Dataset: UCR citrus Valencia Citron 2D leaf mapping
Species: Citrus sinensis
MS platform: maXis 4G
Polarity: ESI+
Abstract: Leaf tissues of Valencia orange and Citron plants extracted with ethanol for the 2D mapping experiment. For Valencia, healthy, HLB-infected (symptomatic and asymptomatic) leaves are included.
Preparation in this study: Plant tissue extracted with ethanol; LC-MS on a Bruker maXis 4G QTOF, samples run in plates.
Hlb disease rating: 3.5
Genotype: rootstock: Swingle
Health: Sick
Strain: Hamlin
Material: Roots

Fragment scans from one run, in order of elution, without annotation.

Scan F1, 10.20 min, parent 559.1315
95.082/2; 192.900/2;
223.061/4; 223.979/2;
224.068/2; 225.063/2;
227.024/3; 268.987/2;
282.050/2; 285.012/4;
300.063/2; 313.005/2;
347.905/2; 358.081/3;
373.012/2; 420.857/2;
432.085/2; 474.807/2;
482.281/2; 541.002/3;
557.318/3; 559.131/100

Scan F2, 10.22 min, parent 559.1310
115.964/2; 168.071/2;
204.077/2; 223.061/2;
225.044/3; 227.037/4;
248.071/2; 268.992/2;
286.005/4; 289.889/2;
292.694/2; 299.056/2;
301.060/2; 340.867/2;
352.081/2; 358.070/2;
369.882/2; 373.092/7;
472.719/2; 534.940/2;
547.280/2; 559.128/100

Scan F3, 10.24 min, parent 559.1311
223.049/5; 223.068/4;
227.100/4; 260.144/4;
313.997/3; 314.163/4;
341.239/3; 357.218/6;
372.087/4; 378.297/7;
387.234/4; 403.288/4;
453.041/4; 465.275/4;
467.173/4; 479.925/4;
501.082/5; 515.202/7;
518.815/4; 557.318/7;
557.436/4; 559.131/100

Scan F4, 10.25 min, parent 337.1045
135.080/21; 167.033/9;
181.005/7; 191.042/19;
209.119/10; 224.911/7;
238.117/10; 258.259/11;
271.072/8; 273.097/9;
279.189/7; 290.049/7;
306.867/7; 308.084/10;
308.914/9; 310.849/8;
316.178/11; 321.310/8;
328.695/9; 335.219/7;
335.247/11; 337.104/100

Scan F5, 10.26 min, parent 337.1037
109.859/9; 161.016/10;
163.111/7; 186.100/8;
198.983/16; 272.116/7;
272.897/6; 273.905/6;
284.061/6; 284.308/9;
287.889/6; 319.328/8;
330.104/5; 335.166/11;
335.254/7; 337.104/100

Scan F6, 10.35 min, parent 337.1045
129.053/8; 151.074/6;
162.903/6; 165.120/7;
167.090/9; 169.088/7;
181.081/9; 239.166/7;
245.229/8; 273.255/7;
281.206/8; 289.877/7;
294.280/11; 299.045/9;
312.929/8; 317.019/7;
319.266/9; 326.163/8;
331.210/9; 335.082/11;
335.221/9; 337.102/100

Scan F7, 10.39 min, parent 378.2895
113.111/3; 121.034/4;
131.002/5; 137.132/3;
149.011/7; 167.026/6;
223.047/12; 267.237/3;
267.270/20; 285.280/3;
313.144/9; 323.230/4;
341.238/17; 341.304/18;
342.307/8; 356.234/3;
356.760/4; 359.246/22;
359.317/15; 360.250/3;
360.321/6; 378.288/100

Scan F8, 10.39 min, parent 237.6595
81.069/28; 130.998/10;
133.102/10; 137.016/6;
149.014/27; 167.022/37;
168.928/8; 171.941/8;
179.177/9; 190.984/8;
208.146/20; 217.140/26;
225.113/9; 226.150/100

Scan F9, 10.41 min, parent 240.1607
95.085/12; 97.095/8;
102.026/9; 109.100/6;
111.111/5; 125.129/6;
131.000/45; 149.010/61;
165.166/5; 167.020/47;
185.030/7; 200.125/7;
208.143/71; 217.085/7;
217.114/8; 217.147/75;
217.803/10; 218.146/8;
223.742/8; 226.150/100;
227.155/12; 229.144/6

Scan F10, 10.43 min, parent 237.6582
123.115/6; 131.002/28;
149.011/35; 153.011/11;
165.167/6; 167.018/8;
176.115/12; 185.031/8;
199.091/9; 208.137/8;
216.784/6; 217.146/60;
217.234/10; 221.119/9;
222.128/11; 225.098/8;
226.149/100; 227.173/5;
236.143/11

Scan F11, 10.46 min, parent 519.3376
85.098/3; 157.105/3;
181.088/10; 182.098/6;
196.112/23; 197.117/8;
234.129/3; 243.063/6;
247.138/3; 250.153/4;
252.175/100; 253.182/14;
259.090/4; 266.154/11;
297.150/3; 302.189/3;
370.814/4; 406.209/5;
452.290/3; 481.245/5;
501.322/3; 516.367/4

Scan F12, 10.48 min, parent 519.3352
176.950/10; 181.090/20;
196.113/11; 207.111/9;
242.095/9; 245.124/9;
250.167/16; 252.177/100;
253.181/33; 254.188/9;
266.164/14; 289.053/9;
307.121/9; 319.334/9;
327.211/9; 343.214/10;
364.191/15; 379.149/10;
399.207/9; 442.317/9;
507.527/10; 508.169/10

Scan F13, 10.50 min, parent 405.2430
105.070/2; 109.032/2;
149.012/2; 160.049/3;
172.051/3; 187.073/2;
197.059/4; 198.064/2;
211.071/2; 243.102/31;
244.107/2; 245.106/2;
261.983/2; 281.115/3;
307.130/2; 325.084/2;
340.177/3; 344.864/2;
373.228/2; 381.189/2;
403.188/2; 405.243/100

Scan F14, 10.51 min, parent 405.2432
183.084/2; 184.097/2;
191.061/2; 192.089/2;
197.065/3; 205.018/2;
212.095/2; 213.090/3;
225.092/4; 227.066/5;
228.077/5; 232.120/2;
235.091/3; 243.101/49;
244.104/6; 331.173/2;
340.745/2; 343.733/3;
358.145/2; 361.131/3;
384.654/4; 405.244/100

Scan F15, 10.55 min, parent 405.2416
93.970/4; 119.007/3;
135.106/5; 165.070/3;
185.101/4; 198.066/4;
208.944/5; 228.063/3;
242.986/4; 243.100/30;
250.140/3; 263.148/3;
320.104/3; 328.890/3;
338.087/3; 348.831/3;
353.142/4; 357.946/3;
360.235/4; 362.058/4;
364.102/3; 405.242/100

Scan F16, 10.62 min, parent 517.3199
84.061/2; 168.069/2;
183.106/2; 196.118/2;
206.098/4; 208.118/3;
220.108/3; 234.126/5;
235.133/10; 236.138/2;
250.117/2; 250.158/100;
251.131/3; 251.163/18;
252.173/8; 266.149/3;
282.930/2; 290.150/2;
395.184/2; 445.267/7;
515.312/4; 517.320/11

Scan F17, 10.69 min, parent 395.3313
95.086/11; 97.099/10;
121.105/16; 125.130/16;
132.088/11; 155.086/12;
173.131/10; 199.147/21;
210.140/14; 214.165/11;
233.187/12; 266.951/10;
295.005/12; 295.244/20;
302.154/14; 302.702/13;
366.659/25; 367.204/12;
368.164/14; 373.223/14;
377.309/21; 395.332/100

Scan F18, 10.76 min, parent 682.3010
143.120/3; 266.155/3;
270.077/4; 286.076/8;
300.086/5; 302.101/17;
303.100/6; 313.139/14;
353.300/4; 368.145/4;
369.153/4; 381.197/4;
383.365/5; 405.303/4;
423.130/4; 496.128/4;
545.024/3; 578.284/3;
598.202/5; 613.212/6;
622.707/4; 682.303/100

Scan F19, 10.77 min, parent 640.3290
121.026/7; 121.107/5;
122.032/5; 163.146/6;
166.023/6; 166.050/86;
167.057/10; 175.037/9;
181.090/14; 187.039/18;
203.070/40; 224.105/5;
234.111/6; 266.154/11;
284.165/7; 328.191/8;
385.368/7; 396.254/61;
397.260/8; 398.262/12;
618.737/5; 640.328/100

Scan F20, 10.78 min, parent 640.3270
96.089/9; 115.092/10;
150.057/14; 166.048/100;
203.044/8; 203.068/32;
245.084/16; 252.177/17;
277.152/7; 285.166/14;
301.883/8; 313.273/9;
314.138/10; 349.249/7;
396.252/35; 397.249/11;
430.832/7; 501.311/7;
571.810/7; 607.867/8;
608.974/7; 640.325/66

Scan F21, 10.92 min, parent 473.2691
161.130/8; 187.037/4;
203.030/13; 227.178/4;
229.065/3; 243.101/3;
250.169/4; 257.080/21;
258.081/4; 259.094/15;
260.100/7; 271.096/8;
271.134/3; 313.091/4;
313.143/100; 314.146/26;
315.156/3; 375.159/5;
417.164/3; 417.209/12;
418.205/3; 473.269/50

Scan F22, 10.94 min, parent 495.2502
82.947/5; 83.084/7;
105.066/6; 129.058/6;
210.147/4; 218.163/6;
220.204/5; 267.089/4;
293.861/5; 335.127/37;
336.124/8; 337.144/4;
338.099/6; 404.837/5;
405.005/5; 405.235/6;
405.711/4; 409.308/4;
429.272/6; 453.824/4;
493.335/5; 495.250/100

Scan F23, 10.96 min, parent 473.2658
90.978/5; 148.031/4;
203.031/8; 213.060/4;
215.034/10; 217.051/5;
243.097/5; 257.077/11;
259.092/8; 260.096/4;
271.095/5; 272.087/4;
310.841/4; 311.957/4;
313.080/5; 313.141/100;
314.149/21; 417.205/7;
418.209/6; 471.245/7;
471.325/6; 473.269/80

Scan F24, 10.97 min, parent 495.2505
162.907/10; 165.088/10;
175.036/12; 250.173/10;
269.074/10; 285.108/11;
298.934/12; 305.953/11;
327.005/12; 335.137/22;
336.128/24; 377.808/10;
388.858/10; 410.752/11;
422.720/11; 425.178/16;
430.970/22; 433.697/12;
450.279/14; 471.249/10;
473.163/13; 495.248/100

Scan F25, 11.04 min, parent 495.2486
93.049/8; 107.969/5;
135.055/6; 182.936/4;
223.113/4; 234.973/6;
252.080/9; 256.949/6;
265.082/4; 272.142/5;
283.169/5; 335.123/88;
336.127/20; 337.106/4;
337.137/10; 339.297/5;
375.250/6; 387.030/4;
425.203/4; 449.731/6;
487.270/5; 495.252/100

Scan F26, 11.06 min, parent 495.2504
79.990/5; 98.064/4;
175.170/8; 250.934/3;
257.077/4; 259.105/11;
284.810/3; 292.096/5;
305.019/4; 314.145/4;
325.978/4; 335.129/43;
336.134/11; 359.245/7;
389.349/4; 392.820/6;
425.168/5; 449.918/4;
469.089/5; 469.782/7;
493.299/4; 495.250/100

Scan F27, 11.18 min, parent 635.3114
194.096/7; 242.047/4;
250.152/6; 251.162/7;
252.172/18; 284.051/4;
310.105/42; 311.113/7;
338.103/94; 339.104/21;
340.114/12; 390.129/8;
533.204/5; 587.248/12;
588.259/10; 589.215/5;
589.269/100; 590.270/25;
591.277/10; 633.155/10;
633.294/47; 635.311/90

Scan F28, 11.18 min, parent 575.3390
245.125/2; 255.105/2;
257.081/3; 283.092/5;
283.128/3; 311.160/2;
313.146/5; 323.169/2;
325.148/12; 326.145/3;
335.249/2; 339.156/3;
340.160/2; 345.219/2;
353.217/3; 354.206/2;
381.041/2; 381.206/100;
382.209/33; 383.209/5;
386.256/2; 575.336/13

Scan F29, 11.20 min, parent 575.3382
132.051/2; 133.058/2;
215.070/3; 257.082/2;
269.081/2; 269.113/2;
278.148/2; 280.904/2;
310.154/3; 313.140/2;
323.164/3; 325.143/10;
339.168/7; 353.215/4;
381.121/2; 381.204/100;
382.206/22; 383.209/4;
517.257/3; 536.073/2;
572.371/2; 575.339/23

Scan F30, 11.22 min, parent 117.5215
76.933/100; 94.939/33

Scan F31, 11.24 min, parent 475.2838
121.103/2; 161.131/5;
203.037/5; 215.035/4;
217.049/5; 229.089/5;
239.073/4; 255.058/2;
257.081/15; 258.085/3;
259.097/17; 260.101/5;
271.094/8; 273.110/3;
297.108/5; 298.113/2;
313.143/97; 314.147/17;
315.149/4; 419.221/10;
437.334/3; 475.284/100

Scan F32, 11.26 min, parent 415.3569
85.024/7; 90.975/6;
96.987/7; 107.085/7;
119.060/10; 215.188/9;
216.053/7; 225.167/7;
229.082/6; 238.936/6;
277.977/6; 284.167/6;
284.818/12; 322.999/8;
384.244/7; 394.738/7;
395.244/11; 395.760/9;
400.780/8; 403.749/31;
413.296/7; 415.360/100

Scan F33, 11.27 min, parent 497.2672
195.103/2; 196.112/2;
206.095/2; 221.121/3;
234.125/10; 234.969/2;
235.140/3; 245.016/2;
250.029/2; 250.159/25;
291.969/2; 335.134/2;
358.158/2; 371.080/2;
415.985/2; 425.746/2;
444.257/2; 448.736/2;
455.737/2; 458.702/2;
494.774/2; 497.266/100

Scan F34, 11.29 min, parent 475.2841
81.071/12; 105.069/15;
203.184/9; 211.063/11;
237.156/10; 259.097/23;
271.092/17; 297.114/9;
299.278/10; 313.141/100;
314.145/9; 323.069/10;
337.144/10; 360.134/10;
363.159/21; 365.816/11;
414.723/18; 451.240/12;
452.720/10; 455.783/11;
461.186/10; 475.282/81

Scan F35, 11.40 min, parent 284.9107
85.100/46; 116.971/19;
135.973/18; 198.967/19;
202.103/18; 215.889/42;
218.253/32; 219.979/19;
228.899/50; 233.900/45;
235.893/32; 240.866/23;
241.279/25; 242.942/29;
243.882/18; 245.056/24;
245.884/20; 261.892/100;
263.806/19; 265.901/26;
272.702/34; 279.908/68

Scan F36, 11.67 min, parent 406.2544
97.027/12; 127.038/34;
142.983/12; 170.000/13;
173.014/11; 183.015/18;
194.018/11; 203.899/11;
253.086/12; 259.103/11;
284.113/13; 302.074/13;
346.793/11; 385.738/94;
386.247/31; 386.689/14;
386.745/26; 387.745/14;
394.745/100; 395.249/31;
395.741/42; 396.243/20

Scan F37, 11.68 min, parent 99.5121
88.001/55; 96.977/27;
97.008/100; 97.088/22

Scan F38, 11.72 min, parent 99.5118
74.936/12; 87.938/10;
88.001/13; 97.010/100

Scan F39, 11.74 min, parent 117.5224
94.945/75; 104.931/100;
110.938/71

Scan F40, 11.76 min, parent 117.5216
94.943/88; 103.942/77;
104.938/100

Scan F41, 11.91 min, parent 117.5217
113.023/100

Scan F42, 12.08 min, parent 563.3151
81.069/12; 134.036/16;
177.055/100; 178.056/10;
206.155/13; 226.945/13;
281.297/13; 302.840/13;
307.092/10; 334.126/85;
335.119/62; 336.124/25;
337.111/19; 356.770/12;
403.183/60; 404.192/25;
496.738/13; 541.675/13;
560.393/15; 561.310/12;
561.429/11; 561.536/13

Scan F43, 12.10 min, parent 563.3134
107.964/9; 175.009/10;
177.054/56; 202.102/10;
260.851/10; 266.231/17;
291.062/10; 307.108/14;
309.299/15; 319.106/10;
320.069/12; 334.118/64;
335.124/56; 337.097/12;
345.351/11; 390.042/10;
403.187/80; 445.212/14;
497.775/13; 560.394/13;
561.330/16; 563.317/100

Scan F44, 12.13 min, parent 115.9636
74.936/11; 115.965/100

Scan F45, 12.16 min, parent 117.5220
98.009/100; 104.056/80

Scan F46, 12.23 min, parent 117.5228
115.961/100

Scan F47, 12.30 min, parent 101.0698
76.927/4; 83.059/6;
98.005/21; 101.069/100

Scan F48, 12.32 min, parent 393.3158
126.130/4; 143.078/4;
144.093/3; 171.114/8;
175.100/3; 195.113/3;
196.111/4; 199.115/4;
209.132/7; 213.125/3;
214.135/3; 215.143/8;
223.144/3; 235.137/7;
254.163/3; 268.182/23;
269.188/8; 270.186/4;
295.183/4; 307.678/4;
377.320/5; 393.316/100

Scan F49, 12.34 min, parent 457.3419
80.946/15; 82.941/8;
90.975/12; 98.982/8;
120.961/15; 138.981/8;
184.890/8; 232.869/9;
233.091/37; 234.093/7;
243.170/7; 271.869/8;
276.260/11; 287.801/9;
314.978/11; 343.778/9;
368.841/15; 392.779/8;
396.230/8; 433.302/7;
440.784/10; 457.347/100

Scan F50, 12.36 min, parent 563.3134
86.093/2; 269.188/3;
275.198/2; 282.293/3;
310.305/4; 361.141/3;
384.735/3; 403.186/56;
404.192/13; 405.203/4;
422.213/2; 422.805/2;
427.199/2; 473.267/2;
496.873/2; 518.909/3;
560.365/2; 560.465/5;
560.808/5; 561.344/4;
561.458/3; 563.314/100

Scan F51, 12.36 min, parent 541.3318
189.952/3; 208.178/3;
225.050/2; 228.088/3;
254.949/3; 257.083/3;
269.076/3; 283.102/4;
285.098/2; 285.156/3;
313.141/3; 325.138/10;
326.144/2; 339.159/17;
340.150/3; 353.203/6;
381.205/100; 382.149/2;
382.214/17; 383.212/4;
384.230/3; 541.328/63

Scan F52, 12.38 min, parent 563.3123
160.033/2; 206.946/1;
255.119/2; 280.929/2;
282.278/2; 310.306/4;
330.843/1; 337.080/1;
362.932/2; 390.783/1;
393.950/1; 403.189/34;
404.194/8; 406.202/3;
443.841/1; 444.209/3;
473.944/1; 474.670/1;
560.520/3; 561.352/2;
561.413/2; 563.314/100

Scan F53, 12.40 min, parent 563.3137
87.046/5; 186.008/4;
190.904/5; 226.955/12;
278.947/5; 337.112/10;
359.054/5; 360.850/5;
368.851/6; 403.154/8;
403.187/36; 403.288/4;
404.196/13; 446.711/6;
473.711/4; 482.239/4;
515.707/5; 516.861/7;
560.307/6; 560.472/6;
560.833/7; 563.317/100

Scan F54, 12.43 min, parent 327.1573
90.975/10; 158.962/10;
164.926/8; 183.081/16;
192.869/7; 211.078/7;
220.866/6; 225.083/9;
233.898/17; 238.736/11;
238.876/9; 239.065/11;
253.091/8; 259.086/7;
261.889/16; 263.893/12;
271.093/16; 279.903/25;
281.866/7; 281.899/10;
297.118/22; 327.161/100

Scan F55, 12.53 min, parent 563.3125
121.023/9; 121.102/7;
309.336/7; 336.119/5;
358.988/5; 360.270/6;
396.268/5; 398.250/5;
402.830/5; 403.187/78;
404.191/22; 421.005/7;
454.751/5; 487.404/5;
487.446/6; 492.709/5;
522.752/6; 526.739/7;
560.324/6; 560.399/5;
560.509/6; 563.315/100

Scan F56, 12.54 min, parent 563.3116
121.029/4; 162.908/3;
166.049/5; 184.893/4;
226.957/9; 310.305/7;
334.113/4; 335.113/9;
357.068/9; 380.815/6;
384.741/4; 398.259/6;
403.188/38; 404.195/11;
444.208/4; 455.708/5;
479.251/4; 520.819/4;
539.300/4; 539.778/4;
560.761/5; 563.316/100

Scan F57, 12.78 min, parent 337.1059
80.948/8; 97.104/12;
133.071/12; 165.156/12;
167.929/10; 196.090/9;
204.021/8; 213.069/9;
242.097/6; 251.190/7;
276.103/6; 283.873/8;
298.862/8; 316.889/5;
337.106/100

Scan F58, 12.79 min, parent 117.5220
94.944/100

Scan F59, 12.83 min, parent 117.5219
94.948/100; 95.012/69

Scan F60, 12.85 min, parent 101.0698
98.003/4; 101.072/100

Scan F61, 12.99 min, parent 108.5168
97.009/100; 98.010/75

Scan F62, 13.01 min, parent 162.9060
83.057/49; 108.048/58;
117.977/37; 119.053/46;
120.081/42; 122.068/46;
122.088/46; 123.055/46;
132.958/60; 162.903/100

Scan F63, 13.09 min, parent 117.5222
114.957/100
